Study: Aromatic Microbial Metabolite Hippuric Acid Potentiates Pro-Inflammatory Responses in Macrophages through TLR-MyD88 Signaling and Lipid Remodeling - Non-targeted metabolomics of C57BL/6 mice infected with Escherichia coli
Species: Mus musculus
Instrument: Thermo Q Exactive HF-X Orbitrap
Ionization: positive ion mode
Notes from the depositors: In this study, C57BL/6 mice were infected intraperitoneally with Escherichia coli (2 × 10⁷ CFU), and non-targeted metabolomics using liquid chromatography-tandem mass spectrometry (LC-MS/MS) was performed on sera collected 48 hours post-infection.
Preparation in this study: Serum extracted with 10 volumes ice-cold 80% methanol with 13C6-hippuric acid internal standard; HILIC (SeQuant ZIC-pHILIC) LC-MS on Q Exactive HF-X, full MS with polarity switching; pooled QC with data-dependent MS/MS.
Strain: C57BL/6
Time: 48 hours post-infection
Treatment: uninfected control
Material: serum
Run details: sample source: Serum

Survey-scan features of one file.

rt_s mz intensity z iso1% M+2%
107 347.2220 2.2e6 - - -
107 58.1504 2.0e6 - - -
107 136.0850 1.8e6 - - -
107 500.2779 1.5e6 - - -
107 497.3626 1.4e6 - - -
107 60.5931 1.2e6 - - -
107 142.0851 1.2e6 - - -
107 63.2597 1.1e6 - - -
107 131.3436 8.9e5 - - -
107 504.2996 6.9e5 - - -
107 136.5888 5.4e5 - - -
107 142.3344 4.8e5 - - -
107 60.2576 4.8e5 - - -
107 204.1235 4.6e5 - - -
107 56.7054 3.8e5 - - -
108 130.0848 5.9e6 - - -
108 424.3426 1.9e6 - - -
108 125.0000 1.1e6 - - -
108 566.3237 9.9e5 - - -
108 520.4410 8.5e5 - - -
108 428.3739 7.9e5 - - -
108 516.9061 7.8e5 - - -
108 156.1387 7.1e5 - - -
108 550.3281 6.8e5 - - -
108 136.5874 6.7e5 - - -
108 122.0967 6.3e5 - - -
108 136.3344 6.0e5 - - -
108 136.3357 5.9e5 - - -
108 481.3490 5.5e5 - - -
108 60.2572 4.3e5 - - -
109 58.0385 7.0e6 - - -
109 520.3178 4.6e6 - - -
109 302.1966 4.2e6 1 13 -
109 508.3770 4.0e6 - - -
109 536.3718 2.1e6 - - -
109 58.1500 1.6e6 - - -
109 571.3487 1.2e6 - - -
109 504.3448 1.1e6 - - -
109 479.3301 8.4e5 - - -
109 496.2944 7.8e5 - - -
